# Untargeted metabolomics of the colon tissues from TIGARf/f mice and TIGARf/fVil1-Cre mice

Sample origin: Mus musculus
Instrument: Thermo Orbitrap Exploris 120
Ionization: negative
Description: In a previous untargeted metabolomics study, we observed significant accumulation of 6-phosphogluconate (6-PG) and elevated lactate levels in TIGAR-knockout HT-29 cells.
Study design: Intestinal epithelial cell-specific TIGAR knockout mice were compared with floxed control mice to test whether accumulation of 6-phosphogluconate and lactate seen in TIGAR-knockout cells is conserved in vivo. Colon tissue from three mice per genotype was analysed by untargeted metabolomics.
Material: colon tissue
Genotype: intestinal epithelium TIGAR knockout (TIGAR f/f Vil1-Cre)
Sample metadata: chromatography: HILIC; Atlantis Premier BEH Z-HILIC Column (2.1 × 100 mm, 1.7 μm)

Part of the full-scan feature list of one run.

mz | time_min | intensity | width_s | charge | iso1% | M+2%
371.0703 | 5.48 | 5.8e5 | 1 | 1 | 12 | -
115.0037 | 5.49 | 2.5e6 | 3 | 1 | 5 | -
112.0404 | 5.49 | 8.4e5 | 2 | 1 | 5 | -
71.0139 | 5.49 | 7.1e5 | 2 | - | - | -
182.0459 | 5.49 | 5.2e5 | 2 | - | - | -
99.0088 | 5.49 | 2.3e6 | 1 | - | - | -
272.0888 | 5.49 | 1.2e6 | 2 | 1 | 11 | -
200.0564 | 5.49 | 9.9e5 | 3 | 1 | 12 | -
273.9661 | 5.49 | 8.5e5 | 2 | - | - | -
96.9696 | 5.49 | 9.1e5 | 1 | - | - | -
196.8945 | 5.49 | 4.8e5 | 1 | - | - | -
168.9812 | 5.49 | 4.3e5 | 1 | - | - | -
382.0999 | 5.50 | 1.8e6 | 2 | 1 | 17 | -
365.0014 | 5.50 | 1.5e6 | 2 | 1 | 8 | -
203.0866 | 5.50 | 6.4e5 | 2 | - | - | -
554.1141 | 5.50 | 5.9e5 | 2 | 1 | 26 | -
558.9976 | 5.50 | 4.3e5 | 2 | - | - | -
412.0312 | 5.50 | 3.6e5 | 3 | - | - | -
141.0170 | 5.51 | 1.6e6 | 4 | 1 | 7 | -
105.0194 | 5.51 | 7.7e5 | 5 | - | - | -
537.0155 | 5.51 | 6.2e5 | 2 | 1 | 12 | -
363.0327 | 5.51 | 5.1e5 | 2 | - | - | -
509.0911 | 5.51 | 4.5e5 | 2 | 1 | 22 | -
713.0491 | 5.51 | 3.6e5 | 2 | - | - | -
172.0097 | 5.51 | 1.9e6 | 2 | - | - | -
196.8948 | 5.51 | 1.9e6 | 3 | - | - | -
252.0183 | 5.51 | 1.3e6 | 2 | - | - | -
271.9315 | 5.51 | 1.1e6 | 2 | 1 | 24 | -
250.9727 | 5.51 | 9.1e5 | 2 | - | - | -
541.0351 | 5.51 | 7.2e5 | 2 | - | - | -
268.9372 | 5.51 | 6.1e5 | 2 | - | - | -
371.0186 | 5.51 | 5.7e5 | 2 | - | - | -
240.0183 | 5.51 | 5.5e5 | 2 | - | - | -
311.0150 | 5.51 | 3.5e5 | 3 | - | - | -
258.0384 | 5.52 | 2.2e6 | 3 | - | - | -
366.9651 | 5.52 | 1.5e6 | 2 | - | - | -
178.8841 | 5.52 | 4.2e5 | 2 | - | - | -
402.9863 | 5.52 | 4.1e5 | 2 | - | - | -
152.9959 | 5.52 | 4.0e5 | 2 | - | - | -
234.9105 | 5.52 | 3.5e5 | 2 | - | - | -
519.0534 | 5.52 | 3.4e6 | 2 | 1 | 15 | 4
800.0698 | 5.52 | 6.9e5 | 2 | 1 | 23 | -
298.0239 | 5.52 | 6.3e5 | 4 | - | - | -
318.5118 | 5.52 | 4.6e5 | 7 | - | - | -
303.0487 | 5.52 | 4.3e5 | 2 | - | - | -
408.0463 | 5.53 | 1.6e6 | 3 | - | - | -
695.0867 | 5.53 | 1.1e6 | 2 | 1 | 32 | -
401.0250 | 5.53 | 9.5e5 | 2 | - | - | -
400.9707 | 5.53 | 5.1e5 | 2 | - | - | -
390.0357 | 5.54 | 1.3e6 | 4 | - | - | -
559.0681 | 5.54 | 1.2e6 | 3 | - | - | -
211.0013 | 5.54 | 1.1e6 | 3 | - | - | -
369.0212 | 5.54 | 9.8e5 | 3 | - | - | -
364.9495 | 5.54 | 8.2e5 | 2 | - | - | -
217.0161 | 5.54 | 7.1e5 | 4 | - | - | -
348.0363 | 5.54 | 4.2e5 | 3 | - | - | -
382.9601 | 5.54 | 4.0e5 | 2 | - | - | -
577.0586 | 5.54 | 3.7e5 | 2 | - | - | -
203.0866 | 5.54 | 1.2e6 | 4 | - | - | -
402.9945 | 5.54 | 8.1e5 | 2 | - | - | -
201.0710 | 5.54 | 7.9e5 | 4 | 1 | 20 | 15
954.1211 | 5.54 | 7.9e5 | 2 | 1 | 30 | -
644.0302 | 5.54 | 7.4e5 | 3 | - | - | -
301.0330 | 5.54 | 4.7e5 | 2 | - | - | -
517.0378 | 5.54 | 1.8e6 | 2 | 1 | 16 | 5
179.0561 | 5.54 | 1.3e6 | 4 | - | - | -
133.0143 | 5.54 | 1.2e6 | 7 | - | - | -
180.8999 | 5.54 | 8.3e5 | 2 | - | - | -
494.0467 | 5.54 | 8.1e5 | 3 | 1 | 19 | -
629.0598 | 5.54 | 6.7e5 | 3 | 1 | 29 | -
563.0686 | 5.54 | 5.7e5 | 3 | 1 | 17 | -
225.0075 | 5.54 | 3.9e5 | 3 | - | - | -
976.1028 | 5.54 | 3.9e5 | 3 | - | - | -
101.0244 | 5.55 | 3.2e6 | 3 | 1 | 5 | -
112.0517 | 5.55 | 3.1e6 | 10 | - | - | -
202.0788 | 5.55 | 2.5e6 | 3 | 1 | 15 | -
302.5335 | 5.55 | 2.2e6 | 3 | 2 | 22 | -
145.0143 | 5.55 | 1.7e6 | 3 | 1 | 8 | -
111.0200 | 5.55 | 9.6e5 | 3 | - | - | -
248.9571 | 5.55 | 2.2e6 | 2 | 1 | 6 | -
134.0472 | 5.55 | 8.7e5 | 8 | - | - | -
269.9159 | 5.55 | 6.8e5 | 3 | 1 | 27 | -
372.0695 | 5.55 | 5.1e5 | 2 | - | - | -
798.0543 | 5.55 | 5.0e5 | 2 | 1 | 18 | -
176.9360 | 5.55 | 4.3e5 | 2 | - | - | -
628.0561 | 5.56 | 3.3e6 | 3 | - | - | -
380.9444 | 5.56 | 2.7e6 | 2 | 1 | 5 | -
196.8949 | 5.56 | 1.9e6 | 1 | - | - | -
398.9551 | 5.56 | 1.7e6 | 2 | - | - | -
141.0169 | 5.56 | 1.4e6 | 2 | - | - | -
314.0188 | 5.56 | 1.1e6 | 4 | 1 | 9 | -
128.0353 | 5.56 | 9.7e5 | 4 | - | - | -
165.0405 | 5.56 | 9.4e5 | 5 | - | - | -
228.9575 | 5.56 | 7.7e5 | 2 | - | - | -
179.8921 | 5.56 | 6.6e5 | 3 | - | - | -
192.9000 | 5.56 | 5.4e5 | 2 | - | - | -
253.0500 | 5.56 | 4.8e5 | 3 | - | - | -
178.8842 | 5.56 | 4.2e5 | 2 | - | - | -
362.9339 | 5.56 | 4.1e5 | 2 | - | - | -
580.0463 | 5.56 | 3.6e5 | 3 | - | - | -
209.0303 | 5.56 | 3.5e5 | 5 | - | - | -
470.0467 | 5.56 | 2.9e6 | 2 | 1 | 11 | 4
180.8999 | 5.56 | 1.1e6 | 1 | - | - | -
399.0094 | 5.57 | 1.8e6 | 4 | - | - | -
129.0194 | 5.57 | 9.9e5 | 5 | - | - | -
83.0251 | 5.57 | 7.0e5 | 7 | - | - | -
361.0172 | 5.57 | 5.9e5 | 2 | - | - | -
167.9795 | 5.57 | 5.9e5 | 1 | - | - | -
141.0170 | 5.57 | 1.7e6 | 5 | - | - | -
186.0408 | 5.57 | 8.0e5 | 2 | - | - | -
87.0087 | 5.57 | 7.8e5 | 4 | - | - | -
399.9737 | 5.57 | 3.8e5 | 3 | - | - | -
179.0561 | 5.58 | 1.3e6 | 4 | - | - | -
282.0653 | 5.58 | 4.4e5 | 2 | - | - | -
133.0143 | 5.58 | 1.9e6 | 3 | - | - | -
752.1320 | 5.58 | 4.3e5 | 3 | 1 | 35 | -
199.0013 | 5.58 | 4.0e5 | 3 | - | - | -
128.0353 | 5.58 | 1.4e6 | 1 | 1 | 8 | -
131.0350 | 5.59 | 1.6e6 | 2 | 1 | 6 | -
274.1045 | 5.59 | 1.1e6 | 2 | 1 | 12 | -
124.0074 | 5.59 | 9.8e5 | 3 | - | - | -
201.0255 | 5.59 | 8.8e5 | 10 | - | - | -
313.0443 | 5.59 | 8.2e5 | 4 | 1 | 12 | -
87.0451 | 5.59 | 6.9e5 | 2 | - | - | -
173.0091 | 5.59 | 6.7e5 | 2 | - | - | -
337.0555 | 5.59 | 4.4e5 | 3 | 1 | 11 | -
174.0408 | 5.59 | 2.0e6 | 2 | 1 | 6 | -
136.0074 | 5.59 | 8.5e5 | 1 | - | - | -
530.0680 | 5.59 | 6.7e5 | 2 | 1 | 16 | -
156.0303 | 5.59 | 4.9e5 | 2 | 1 | 9 | -
481.0498 | 5.60 | 9.5e5 | 2 | 1 | 17 | -
459.0307 | 5.60 | 2.8e6 | 2 | 1 | 10 | 3
88.0404 | 5.60 | 2.2e6 | 1 | - | - | -
328.9372 | 5.60 | 1.9e6 | 2 | 1 | 10 | 4
85.0295 | 5.60 | 1.4e6 | 2 | 1 | 6 | -
239.9618 | 5.60 | 1.2e6 | 2 | - | - | -
103.0401 | 5.61 | 7.8e5 | 2 | - | - | -
168.9812 | 5.61 | 6.3e5 | 4 | - | - | -
154.0180 | 5.61 | 4.1e5 | 3 | - | - | -
303.0529 | 5.61 | 1.3e6 | 1 | 1 | 11 | -
152.0023 | 5.61 | 7.9e5 | 3 | - | - | -
195.9921 | 5.61 | 7.0e5 | 3 | - | - | -
211.0013 | 5.61 | 5.5e5 | 3 | - | - | -
217.9798 | 5.61 | 4.0e5 | 2 | - | - | -
362.0407 | 5.62 | 2.2e6 | 2 | 1 | 14 | 41
124.0074 | 5.62 | 2.0e6 | 2 | - | - | -
291.0529 | 5.62 | 5.2e5 | 2 | - | - | -
367.0684 | 5.62 | 4.1e5 | 2 | 1 | 19 | -
319.0478 | 5.62 | 3.8e5 | 2 | - | - | -
437.0334 | 5.62 | 3.0e6 | 2 | 1 | 12 | 5
88.0404 | 5.63 | 2.1e6 | 1 | - | - | -
382.5498 | 5.63 | 1.9e6 | 3 | 2 | 25 | -
172.9547 | 5.63 | 7.1e5 | 2 | - | - | -
116.9286 | 5.63 | 6.9e5 | 2 | - | - | -
136.0332 | 5.63 | 2.4e6 | 3 | - | - | -
429.0578 | 5.63 | 9.1e5 | 2 | 1 | 15 | -
306.9399 | 5.63 | 9.0e5 | 2 | 1 | 12 | -
456.9923 | 5.63 | 4.8e5 | 1 | - | - | -
307.0479 | 5.63 | 1.5e6 | 1 | 1 | 11 | -
445.0192 | 5.63 | 9.2e5 | 1 | 1 | 12 | -
349.0215 | 5.63 | 4.6e5 | 2 | - | - | -
325.0306 | 5.63 | 4.5e5 | 2 | - | - | -
407.0271 | 5.64 | 3.1e6 | 1 | 1 | 11 | -
425.0375 | 5.64 | 3.0e6 | 1 | 1 | 14 | -
351.0371 | 5.64 | 2.1e6 | 1 | 1 | 14 | -
379.0321 | 5.64 | 2.0e6 | 1 | 1 | 15 | -
409.0427 | 5.64 | 1.8e6 | 2 | 1 | 12 | -
391.0320 | 5.64 | 1.3e6 | 1 | - | - | -
569.0802 | 5.64 | 1.1e6 | 1 | 1 | 26 | -
406.0306 | 5.64 | 8.2e5 | 1 | - | - | -
323.1461 | 5.64 | 7.1e5 | 4 | - | - | -
424.0411 | 5.64 | 7.0e5 | 1 | - | - | -
350.0407 | 5.64 | 6.8e5 | 1 | - | - | -
378.0355 | 5.64 | 5.1e5 | 1 | - | - | -
279.0526 | 5.64 | 5.0e5 | 1 | - | - | -
408.0462 | 5.64 | 5.0e5 | 1 | - | - | -
160.0251 | 5.64 | 4.3e5 | 3 | - | - | -
605.0054 | 5.64 | 4.2e5 | 2 | - | - | -
390.0357 | 5.64 | 3.9e5 | 1 | - | - | -
473.0465 | 5.64 | 2.7e6 | 1 | - | - | -
196.8948 | 5.64 | 2.3e6 | 1 | - | - | -
254.9912 | 5.64 | 1.6e6 | 1 | 1 | 10 | -
328.0345 | 5.64 | 1.0e6 | 2 | - | - | -
375.0693 | 5.64 | 8.1e5 | 1 | - | - | -
438.9811 | 5.64 | 7.7e5 | 4 | - | - | -
766.1077 | 5.64 | 6.8e5 | 4 | 1 | 27 | -
103.0037 | 5.64 | 6.6e5 | 4 | - | - | -
314.0188 | 5.64 | 6.6e5 | 2 | - | - | -
312.9775 | 5.64 | 6.1e5 | 1 | - | - | -
282.0289 | 5.65 | 3.6e6 | 2 | 1 | 10 | 3
296.0082 | 5.65 | 1.7e6 | 5 | - | - | -
298.0238 | 5.65 | 8.9e5 | 2 | - | - | -
280.0133 | 5.65 | 6.6e5 | 2 | - | - | -
98.9737 | 5.65 | 6.5e5 | 2 | - | - | -
485.0463 | 5.65 | 6.0e5 | 4 | - | - | -
213.0075 | 5.65 | 4.3e5 | 1 | - | - | -
296.9859 | 5.65 | 4.0e5 | 1 | - | - | -
281.0211 | 5.65 | 3.8e5 | 2 | - | - | -
88.0404 | 5.65 | 2.0e6 | 2 | - | - | -
398.8857 | 5.65 | 7.7e5 | 4 | - | - | -
